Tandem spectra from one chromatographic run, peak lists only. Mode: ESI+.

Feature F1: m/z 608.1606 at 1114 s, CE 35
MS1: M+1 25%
492.9727 999
331.0781 472
494.0610 199
332.1059 90
445.9956 74
476.9152 22

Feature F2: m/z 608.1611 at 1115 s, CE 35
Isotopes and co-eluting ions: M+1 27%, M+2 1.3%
492.9789 999
331.0955 551
494.0685 206
332.1066 96
446.0866 66
476.9627 65
447.1681 20

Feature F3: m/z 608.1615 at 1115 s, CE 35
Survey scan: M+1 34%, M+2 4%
493.0011 999
331.1376 511
494.0633 185
332.1047 95
477.0284 83
446.0709 67
329.1810 24
315.2195 22

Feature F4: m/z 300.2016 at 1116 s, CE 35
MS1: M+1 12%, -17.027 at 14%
283.1710 999
284.2403 61

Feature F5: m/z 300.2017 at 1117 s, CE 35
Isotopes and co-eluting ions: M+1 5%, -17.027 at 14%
283.1150 999
284.1096 71

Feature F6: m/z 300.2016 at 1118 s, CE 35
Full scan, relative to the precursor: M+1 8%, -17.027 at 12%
283.1910 999
284.1584 83

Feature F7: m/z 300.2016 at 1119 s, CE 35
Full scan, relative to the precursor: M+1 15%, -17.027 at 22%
283.1557 999
284.2186 72

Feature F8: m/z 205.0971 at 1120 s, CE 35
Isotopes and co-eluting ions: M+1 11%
188.0841 999
189.0601 90

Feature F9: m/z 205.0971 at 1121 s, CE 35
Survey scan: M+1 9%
188.0663 999
189.0787 98

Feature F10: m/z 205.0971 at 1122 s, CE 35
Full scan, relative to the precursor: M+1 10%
188.0770 999
189.0910 100

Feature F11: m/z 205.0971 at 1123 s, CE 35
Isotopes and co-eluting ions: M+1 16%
188.0792 999
189.1251 104

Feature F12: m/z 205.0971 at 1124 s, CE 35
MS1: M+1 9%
188.0594 999
189.0369 106

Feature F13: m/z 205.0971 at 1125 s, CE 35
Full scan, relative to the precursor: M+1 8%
188.1083 999
189.1060 98

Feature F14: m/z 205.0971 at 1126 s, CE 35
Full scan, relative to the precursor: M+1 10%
188.1090 999
189.1868 106

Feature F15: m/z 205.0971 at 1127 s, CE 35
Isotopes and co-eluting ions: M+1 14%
188.0474 999
189.1805 100

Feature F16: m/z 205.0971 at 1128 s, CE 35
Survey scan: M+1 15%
188.0429 999
189.1215 110

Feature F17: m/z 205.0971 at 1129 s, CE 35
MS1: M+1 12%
188.0316 999
189.1471 105

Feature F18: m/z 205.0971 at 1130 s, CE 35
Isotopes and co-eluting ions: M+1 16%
188.0678 999
189.0930 98

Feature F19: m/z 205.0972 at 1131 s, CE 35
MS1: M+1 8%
188.1035 999
189.1018 93

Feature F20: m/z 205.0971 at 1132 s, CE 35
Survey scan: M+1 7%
188.0645 999
189.0254 99

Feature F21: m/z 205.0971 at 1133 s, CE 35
187.9882 999
189.1150 114

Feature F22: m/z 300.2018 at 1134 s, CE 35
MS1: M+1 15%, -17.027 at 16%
283.2064 999
284.2443 59

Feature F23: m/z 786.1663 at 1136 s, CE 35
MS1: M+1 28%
495.0985 999
624.0278 947
625.1002 231
496.0948 201
348.9800 195
351.0348 89
622.1867 58
549.1464 51
350.0184 46
657.0739 24

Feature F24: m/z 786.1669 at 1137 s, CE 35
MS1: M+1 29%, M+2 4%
495.0373 999
624.0441 993
625.1480 250
349.0966 236
496.0382 223
351.1202 94
622.1191 91
549.1675 51
350.0483 44
711.1805 38

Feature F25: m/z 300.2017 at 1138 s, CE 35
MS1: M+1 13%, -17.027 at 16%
283.1872 999
284.2761 70

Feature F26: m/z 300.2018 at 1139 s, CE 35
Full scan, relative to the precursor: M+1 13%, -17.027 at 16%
283.1764 999
284.1916 59

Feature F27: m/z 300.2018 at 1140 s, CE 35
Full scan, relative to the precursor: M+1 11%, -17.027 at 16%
283.1265 999
284.1734 42

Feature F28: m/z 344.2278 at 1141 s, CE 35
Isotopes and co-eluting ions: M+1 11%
327.1784 999
328.2074 103

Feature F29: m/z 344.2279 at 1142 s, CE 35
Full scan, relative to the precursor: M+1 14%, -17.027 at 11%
327.1820 999
328.2931 81

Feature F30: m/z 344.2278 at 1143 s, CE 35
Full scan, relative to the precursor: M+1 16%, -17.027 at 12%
327.2125 999
328.1751 93

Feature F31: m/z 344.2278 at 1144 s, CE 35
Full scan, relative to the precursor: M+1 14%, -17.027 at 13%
327.1577 999
328.2713 82

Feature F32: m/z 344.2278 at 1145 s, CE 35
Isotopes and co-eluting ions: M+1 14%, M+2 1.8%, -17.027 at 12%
327.2095 999
328.1448 97

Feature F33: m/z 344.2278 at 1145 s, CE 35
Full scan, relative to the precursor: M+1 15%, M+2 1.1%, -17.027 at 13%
327.1335 999
328.1921 94

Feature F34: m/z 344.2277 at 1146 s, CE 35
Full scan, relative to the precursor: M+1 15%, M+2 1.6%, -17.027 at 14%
327.1830 999
328.2831 92

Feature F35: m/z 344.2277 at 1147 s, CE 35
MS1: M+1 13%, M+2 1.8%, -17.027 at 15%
327.2187 999
328.2032 90

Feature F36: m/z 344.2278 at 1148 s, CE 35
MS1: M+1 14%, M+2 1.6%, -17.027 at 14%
327.2351 999
328.1951 91

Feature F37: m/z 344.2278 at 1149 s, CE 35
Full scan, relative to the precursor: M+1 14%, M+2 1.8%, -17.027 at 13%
327.1865 999
328.2038 91

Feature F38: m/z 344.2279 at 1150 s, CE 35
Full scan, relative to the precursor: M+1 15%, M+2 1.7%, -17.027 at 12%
327.1950 999
328.1469 110

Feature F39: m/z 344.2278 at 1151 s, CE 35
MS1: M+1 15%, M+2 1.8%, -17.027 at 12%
327.2057 999
328.2376 100

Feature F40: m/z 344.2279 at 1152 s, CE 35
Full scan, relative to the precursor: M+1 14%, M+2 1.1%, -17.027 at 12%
327.2361 999
328.1915 85

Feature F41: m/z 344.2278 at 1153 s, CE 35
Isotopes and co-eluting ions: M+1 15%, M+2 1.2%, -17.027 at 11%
327.2534 999
328.2150 74

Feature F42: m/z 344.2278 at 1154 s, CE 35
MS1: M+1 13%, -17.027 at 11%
327.2365 999
328.2361 74

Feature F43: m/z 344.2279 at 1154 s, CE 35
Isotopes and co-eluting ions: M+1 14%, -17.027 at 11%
327.2055 999
328.3138 77

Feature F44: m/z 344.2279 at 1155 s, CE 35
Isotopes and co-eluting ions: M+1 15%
327.1913 999
328.1799 77

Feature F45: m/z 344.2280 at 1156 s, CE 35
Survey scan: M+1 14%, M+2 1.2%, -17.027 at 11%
327.1746 999
328.2900 69

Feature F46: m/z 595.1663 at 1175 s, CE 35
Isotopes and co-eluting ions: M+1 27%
433.1298 999
434.2426 153

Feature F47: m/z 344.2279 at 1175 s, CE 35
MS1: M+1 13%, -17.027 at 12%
327.1838 999
328.1499 89

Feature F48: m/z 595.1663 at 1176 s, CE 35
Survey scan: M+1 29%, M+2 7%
433.1541 999
434.1243 143

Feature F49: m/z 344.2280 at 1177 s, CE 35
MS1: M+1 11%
327.1987 999
328.2753 66

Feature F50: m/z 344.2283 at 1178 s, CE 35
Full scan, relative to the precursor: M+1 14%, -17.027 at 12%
327.1739 999
328.2344 80

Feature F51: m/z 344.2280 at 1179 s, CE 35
327.1800 999
328.2524 79

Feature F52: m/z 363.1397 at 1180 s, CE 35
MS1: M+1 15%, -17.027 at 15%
346.0982 999
347.2181 132
248.7632 83
327.9043 64
230.8882 60
127.0251 20

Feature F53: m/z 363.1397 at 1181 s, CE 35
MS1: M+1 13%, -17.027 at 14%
346.1345 999
347.2584 127
248.9029 69
230.8917 62
328.1100 41

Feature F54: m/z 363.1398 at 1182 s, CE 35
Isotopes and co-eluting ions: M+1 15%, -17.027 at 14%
346.1443 999
347.1844 116
248.9212 67
230.8261 55
327.9631 51

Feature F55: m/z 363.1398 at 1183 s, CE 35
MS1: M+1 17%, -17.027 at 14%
346.1563 999
347.2951 125
230.8842 65
248.9375 61
327.9063 53

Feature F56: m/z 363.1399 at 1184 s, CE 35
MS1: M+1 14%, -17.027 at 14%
346.1371 999
347.2102 141
248.8839 85
230.9226 60
327.8943 44
126.9352 26

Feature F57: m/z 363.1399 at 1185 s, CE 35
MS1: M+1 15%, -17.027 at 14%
346.1374 999
347.1816 122
248.8501 87
230.9589 63
327.9520 49

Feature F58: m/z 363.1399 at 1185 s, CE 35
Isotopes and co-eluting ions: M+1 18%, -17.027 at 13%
346.1017 999
347.1711 134
248.8064 85
230.9734 77
327.8604 53

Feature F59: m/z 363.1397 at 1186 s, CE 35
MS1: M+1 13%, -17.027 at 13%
346.1423 999
347.1768 117
230.9768 63
249.1243 55
327.9037 50
127.0288 22

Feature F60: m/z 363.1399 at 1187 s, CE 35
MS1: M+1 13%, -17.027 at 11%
346.1595 999
347.2349 114
248.8336 84
230.9049 67
327.8150 51
126.9959 21

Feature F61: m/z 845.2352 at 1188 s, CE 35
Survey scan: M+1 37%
449.0303 999
303.0995 979

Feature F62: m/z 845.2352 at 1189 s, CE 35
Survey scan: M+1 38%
449.0268 999
303.0866 994
611.0619 27
287.1326 21

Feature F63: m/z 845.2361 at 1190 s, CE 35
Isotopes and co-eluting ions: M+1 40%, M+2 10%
449.0368 999
303.1174 937
610.8832 30
287.1100 23

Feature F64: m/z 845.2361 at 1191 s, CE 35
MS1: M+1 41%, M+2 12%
449.0000 999
303.0972 946
287.0841 39
610.9301 24
433.0555 24

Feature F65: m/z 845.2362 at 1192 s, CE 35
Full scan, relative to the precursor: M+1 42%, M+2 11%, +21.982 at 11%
449.1046 999
303.0732 980
287.0807 26
611.0089 25
433.1027 25

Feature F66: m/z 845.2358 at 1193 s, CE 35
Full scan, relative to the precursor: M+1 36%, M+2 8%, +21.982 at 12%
303.1397 999
448.9649 983
287.0945 44
433.0840 34
610.9434 32

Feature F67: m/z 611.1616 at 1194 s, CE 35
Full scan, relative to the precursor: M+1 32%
449.0313 999
287.1036 241
450.1231 51
447.1922 22

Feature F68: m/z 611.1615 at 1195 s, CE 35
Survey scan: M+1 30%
449.0735 999
287.1196 260
450.0494 51

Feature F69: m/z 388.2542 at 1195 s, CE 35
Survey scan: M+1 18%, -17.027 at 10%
371.2351 999
372.3426 120

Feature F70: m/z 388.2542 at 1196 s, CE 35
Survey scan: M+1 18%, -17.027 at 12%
371.2571 999
372.2346 128

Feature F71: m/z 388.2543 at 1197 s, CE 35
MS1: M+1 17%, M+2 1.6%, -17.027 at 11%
371.1936 999
372.3013 132

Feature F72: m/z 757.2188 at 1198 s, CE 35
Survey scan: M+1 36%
432.9712 999
287.1095 821
594.9553 185
449.0361 49
611.0739 24

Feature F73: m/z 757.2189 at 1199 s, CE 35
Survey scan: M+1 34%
433.0197 999
287.1160 860
594.9860 196
449.0730 48

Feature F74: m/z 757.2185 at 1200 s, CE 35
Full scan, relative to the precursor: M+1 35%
433.0323 999
287.0652 768
594.9393 187
448.9895 46
611.1269 28

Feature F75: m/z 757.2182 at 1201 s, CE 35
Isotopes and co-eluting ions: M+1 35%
433.0341 999
287.0483 890
594.9631 216
449.0529 51
611.0376 20

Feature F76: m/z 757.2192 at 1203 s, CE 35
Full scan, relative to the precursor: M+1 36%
433.1454 999
287.1258 808
595.0996 222
449.1177 31

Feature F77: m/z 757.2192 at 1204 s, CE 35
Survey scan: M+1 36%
433.1096 999
287.0945 813
594.9590 265
449.0291 26

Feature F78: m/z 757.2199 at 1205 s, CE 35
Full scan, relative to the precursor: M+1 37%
433.0093 999
287.1163 758
594.9227 298

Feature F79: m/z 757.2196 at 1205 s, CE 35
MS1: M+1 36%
433.0721 999
287.0746 755
594.9468 298
449.1818 20

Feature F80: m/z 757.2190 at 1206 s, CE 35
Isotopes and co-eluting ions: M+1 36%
433.0557 999
287.0518 796
594.9012 300

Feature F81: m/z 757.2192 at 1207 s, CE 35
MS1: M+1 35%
433.0425 999
287.1045 784
594.9457 351

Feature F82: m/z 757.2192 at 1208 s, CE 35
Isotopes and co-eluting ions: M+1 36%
433.0242 999
287.1216 816
594.9758 326

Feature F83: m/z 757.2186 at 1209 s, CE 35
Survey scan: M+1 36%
433.0845 999
287.0695 816
594.9586 308

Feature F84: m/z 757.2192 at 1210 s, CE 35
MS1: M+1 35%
433.0530 999
287.1756 752
594.9943 329

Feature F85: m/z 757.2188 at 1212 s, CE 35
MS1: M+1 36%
432.9872 999
287.1640 799
594.9850 368

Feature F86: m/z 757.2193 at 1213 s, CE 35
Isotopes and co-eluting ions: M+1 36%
433.0248 999
287.1673 843
594.9924 344

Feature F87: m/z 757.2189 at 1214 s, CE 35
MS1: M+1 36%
433.0271 999
287.1310 817
594.9586 324

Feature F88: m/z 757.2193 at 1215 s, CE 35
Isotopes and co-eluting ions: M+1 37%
433.0354 999
287.1128 883
594.9692 330

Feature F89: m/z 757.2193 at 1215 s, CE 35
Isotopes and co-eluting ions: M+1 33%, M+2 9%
433.0137 999
287.1521 857
595.0272 337

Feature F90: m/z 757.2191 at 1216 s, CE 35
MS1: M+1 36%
433.0081 999
287.0644 776
595.0121 319

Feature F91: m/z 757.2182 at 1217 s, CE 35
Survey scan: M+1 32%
433.0015 999
287.1174 804
594.9369 316

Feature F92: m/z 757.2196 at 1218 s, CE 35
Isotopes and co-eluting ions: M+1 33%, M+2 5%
433.0572 999
287.1270 794
595.0503 306

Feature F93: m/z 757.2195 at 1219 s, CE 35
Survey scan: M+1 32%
432.9693 999
287.1968 807
594.9193 317

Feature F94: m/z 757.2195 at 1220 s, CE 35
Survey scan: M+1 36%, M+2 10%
433.0432 999
287.1331 801
594.8998 307

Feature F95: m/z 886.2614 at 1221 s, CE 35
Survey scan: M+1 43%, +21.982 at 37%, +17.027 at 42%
454.0251 999
274.0222 275
292.0321 239
433.0927 228
287.1339 207
595.1080 175
435.8383 44
723.9035 44
739.9724 36
853.3313 24

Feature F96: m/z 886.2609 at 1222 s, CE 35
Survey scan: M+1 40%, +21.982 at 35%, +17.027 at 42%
453.9916 999
273.9370 339
291.9641 289
433.1201 216
595.0210 206
287.1766 168
435.9184 39
361.1015 35
418.0809 24
256.0626 21

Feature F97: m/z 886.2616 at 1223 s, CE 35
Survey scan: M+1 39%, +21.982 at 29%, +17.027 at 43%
453.9896 999
274.0034 379
292.0541 334
433.0592 244
287.1600 215
595.0145 157
740.0544 33
361.0117 31
563.9932 23
724.1378 22

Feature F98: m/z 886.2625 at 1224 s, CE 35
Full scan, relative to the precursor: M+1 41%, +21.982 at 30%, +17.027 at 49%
454.0823 999
273.9191 302
432.9847 245
292.1690 218
287.0742 161
594.8234 142
453.4310 70
564.0470 29
723.8041 22
740.0762 20

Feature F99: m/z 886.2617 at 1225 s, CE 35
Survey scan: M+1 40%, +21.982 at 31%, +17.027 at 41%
454.0269 999
273.9152 288
292.1219 252
287.0467 182
433.1212 173
595.0029 152
360.9885 42
723.4640 32
722.1745 23

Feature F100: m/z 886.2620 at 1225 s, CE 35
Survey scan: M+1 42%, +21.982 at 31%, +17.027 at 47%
453.9769 999
274.0139 365
292.0864 249
433.0915 228
595.0233 182
287.0985 167
724.2555 38
256.0038 25
722.9988 22
868.2321 22

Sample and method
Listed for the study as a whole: Lotus japonicus, blank sample
Acquired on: LTQ-FT (Thermo Fisher Scientific)
Sample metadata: organism: Lotus japonicus; ecotype: MG-20; tissue: flower
Title: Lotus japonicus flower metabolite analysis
